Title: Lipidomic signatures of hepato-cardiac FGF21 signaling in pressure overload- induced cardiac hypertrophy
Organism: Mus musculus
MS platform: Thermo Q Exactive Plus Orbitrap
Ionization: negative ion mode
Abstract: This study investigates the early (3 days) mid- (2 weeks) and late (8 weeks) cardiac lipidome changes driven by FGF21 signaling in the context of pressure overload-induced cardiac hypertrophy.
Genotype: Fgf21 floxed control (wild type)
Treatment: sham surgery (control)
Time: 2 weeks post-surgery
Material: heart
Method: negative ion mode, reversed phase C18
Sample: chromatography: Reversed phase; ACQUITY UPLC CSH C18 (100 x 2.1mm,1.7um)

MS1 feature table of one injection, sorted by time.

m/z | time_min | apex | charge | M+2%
371.0152 | 12.92 | 9.2e4 | - | -
188.9972 | 12.93 | 1.5e5 | - | -
245.0042 | 12.93 | 7.5e4 | - | -
336.9937 | 12.93 | 7.5e4 | - | -
353.0048 | 12.94 | 8.3e4 | - | -
367.0206 | 12.94 | 6.5e4 | - | -
549.0378 | 12.94 | 6.5e4 | - | -
284.9971 | 12.95 | 7.0e4 | - | -
662.5743 | 12.96 | 1.2e5 | - | -
413.0060 | 12.96 | 8.5e4 | - | -
714.5459 | 12.97 | 1.5e5 | 1 | -
230.9879 | 12.97 | 7.6e4 | - | -
435.0079 | 12.97 | 7.2e4 | - | -
297.1629 | 12.99 | 9.6e4 | - | -
245.0043 | 12.99 | 9.1e4 | - | -
421.0122 | 12.99 | 7.9e4 | - | -
675.0474 | 12.99 | 7.7e4 | - | -
511.0209 | 12.99 | 7.1e4 | - | -
782.5724 | 13.00 | 1.6e5 | 1 | -
589.0321 | 13.00 | 7.0e4 | - | -
1042.4156 | 13.00 | 6.8e4 | - | -
559.0413 | 13.00 | 6.6e4 | - | -
607.0229 | 13.00 | 6.6e4 | - | -
892.4874 | 13.01 | 2.4e5 | - | -
812.5829 | 13.01 | 1.6e5 | 1 | -
812.5439 | 13.01 | 1.6e5 | 1 | -
222.9995 | 13.01 | 1.3e5 | - | -
883.4561 | 13.01 | 8.2e4 | - | -
433.0486 | 13.01 | 7.3e4 | - | -
193.0861 | 13.01 | 6.7e4 | - | -
405.0173 | 13.02 | 1.3e5 | - | -
1490.1177 | 13.02 | 1.2e5 | 1 | -
625.0499 | 13.02 | 8.8e4 | - | -
295.0015 | 13.02 | 7.8e4 | - | -
856.6650 | 13.02 | 7.1e4 | - | -
358.9956 | 13.03 | 9.6e4 | - | -
268.9858 | 13.03 | 8.6e4 | - | -
216.9924 | 13.03 | 7.1e4 | - | -
461.0246 | 13.03 | 6.6e4 | - | -
890.6296 | 13.04 | 1.0e5 | 1 | -
760.5658 | 13.04 | 1.0e5 | - | -
835.6180 | 13.04 | 7.0e4 | - | -
267.0065 | 13.05 | 9.3e4 | - | -
866.5931 | 13.05 | 7.8e4 | - | -
335.0142 | 13.05 | 7.7e4 | - | -
230.9873 | 13.05 | 7.3e4 | - | -
305.0033 | 13.05 | 6.8e4 | - | -
467.0339 | 13.05 | 6.6e4 | - | -
1381.8584 | 13.07 | 3.0e5 | 1 | -
698.5504 | 13.07 | 2.4e5 | 1 | -
212.9974 | 13.07 | 1.1e5 | - | -
417.0174 | 13.07 | 9.6e4 | - | -
583.0400 | 13.07 | 8.7e4 | - | -
896.6403 | 13.08 | 1.3e5 | 1 | -
804.5942 | 13.08 | 1.1e5 | 1 | -
159.8926 | 13.08 | 9.9e4 | - | -
527.0350 | 13.08 | 7.1e4 | - | -
1355.8424 | 13.10 | 2.9e5 | - | -
920.6408 | 13.10 | 2.3e5 | 1 | -
473.2831 | 13.10 | 1.9e5 | - | -
499.0406 | 13.10 | 6.6e4 | - | -
966.5748 | 13.12 | 3.1e5 | 1 | -
931.6232 | 13.12 | 2.9e5 | 1 | -
774.5455 | 13.12 | 2.2e5 | 1 | -
757.6273 | 13.12 | 2.2e5 | 1 | -
757.6140 | 13.12 | 2.1e5 | - | -
807.6167 | 13.12 | 2.0e5 | 1 | -
965.5759 | 13.12 | 1.9e5 | - | -
842.5928 | 13.12 | 1.7e5 | 1 | -
834.6357 | 13.12 | 1.7e5 | 1 | -
677.5460 | 13.12 | 1.0e5 | - | -
565.0491 | 13.12 | 8.2e4 | - | -
236.9954 | 13.12 | 6.9e4 | - | -
253.0105 | 13.12 | 6.5e4 | - | -
626.5485 | 13.14 | 1.5e5 | - | -
870.4972 | 13.14 | 1.1e5 | 1 | -
919.5013 | 13.14 | 1.0e5 | 1 | -
207.0044 | 13.14 | 7.0e4 | - | -
316.9870 | 13.14 | 7.0e4 | - | -
790.5982 | 13.16 | 2.7e5 | 1 | -
754.5770 | 13.16 | 2.2e5 | 1 | -
612.5576 | 13.16 | 1.6e5 | - | -
766.5403 | 13.16 | 1.3e5 | - | -
854.5927 | 13.16 | 1.2e5 | - | -
413.0260 | 13.16 | 6.9e4 | - | -
725.5418 | 13.17 | 8.1e4 | - | -
790.5407 | 13.18 | 3.4e5 | 1 | 17
918.6610 | 13.18 | 2.6e5 | 1 | -
850.5616 | 13.18 | 1.9e5 | 1 | -
868.6449 | 13.18 | 7.2e4 | - | -
855.5959 | 13.19 | 8.9e4 | 1 | -
208.9836 | 13.19 | 7.1e4 | - | -
934.6570 | 13.19 | 7.0e4 | - | -
892.6452 | 13.20 | 2.8e5 | 1 | -
846.6043 | 13.20 | 1.3e5 | 1 | -
519.0269 | 13.20 | 8.2e4 | - | -
597.0557 | 13.20 | 6.9e4 | - | -
869.6761 | 13.21 | 2.1e5 | 1 | -
681.5262 | 13.21 | 2.0e5 | - | -
766.5768 | 13.21 | 1.8e5 | 1 | -
